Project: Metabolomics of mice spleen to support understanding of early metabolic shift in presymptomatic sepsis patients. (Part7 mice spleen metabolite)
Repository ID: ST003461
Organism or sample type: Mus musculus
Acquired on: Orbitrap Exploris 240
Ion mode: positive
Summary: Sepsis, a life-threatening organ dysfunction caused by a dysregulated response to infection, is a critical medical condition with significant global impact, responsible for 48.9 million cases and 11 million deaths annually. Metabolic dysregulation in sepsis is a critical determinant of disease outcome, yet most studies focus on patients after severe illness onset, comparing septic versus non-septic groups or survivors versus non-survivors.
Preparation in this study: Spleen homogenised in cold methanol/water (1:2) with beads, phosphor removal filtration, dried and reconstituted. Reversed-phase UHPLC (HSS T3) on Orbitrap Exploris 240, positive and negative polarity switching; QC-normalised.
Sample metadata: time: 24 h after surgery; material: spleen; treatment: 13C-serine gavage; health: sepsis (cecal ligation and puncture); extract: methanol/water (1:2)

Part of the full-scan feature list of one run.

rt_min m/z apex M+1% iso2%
6.01 269.096 6.7e5 - -
6.01 251.106 6.5e5 - -
6.01 371.265 6.1e5 - -
6.01 359.229 6.0e5 - -
6.01 527.780 3.9e5 - -
6.01 693.580 3.2e5 - -
6.01 625.368 3.1e5 - -
6.02 708.404 2.7e6 42 -
6.02 219.134 2.2e6 - -
6.02 576.009 1.7e6 103 -
6.02 229.118 1.6e6 - -
6.02 269.111 1.5e6 - -
6.02 201.123 1.1e6 - -
6.02 304.187 9.0e5 - -
6.02 347.054 4.4e5 - -
6.02 712.400 3.9e5 - -
6.02 212.092 3.8e5 - -
6.02 509.789 3.6e5 55 -
6.02 187.108 3.2e5 - -
6.02 351.243 3.1e5 - -
6.03 302.207 2.0e6 17 -
6.03 345.213 1.5e6 - -
6.03 521.552 1.3e6 - -
6.03 334.140 1.1e6 - -
6.03 293.117 1.1e6 - -
6.03 221.095 1.1e6 - -
6.03 521.302 1.0e6 72 -
6.03 581.869 6.2e5 64 -
6.03 391.730 5.8e5 - -
6.03 324.190 4.6e5 - -
6.03 511.312 4.2e5 - -
6.03 367.195 3.8e5 - -
6.03 702.060 3.5e5 117 -
6.03 713.373 3.2e5 - -
6.04 230.158 2.6e6 - -
6.04 104.053 1.3e6 - -
6.04 296.158 1.3e6 - -
6.04 310.140 1.1e6 - -
6.04 744.421 7.3e5 - -
6.04 368.229 5.8e5 - -
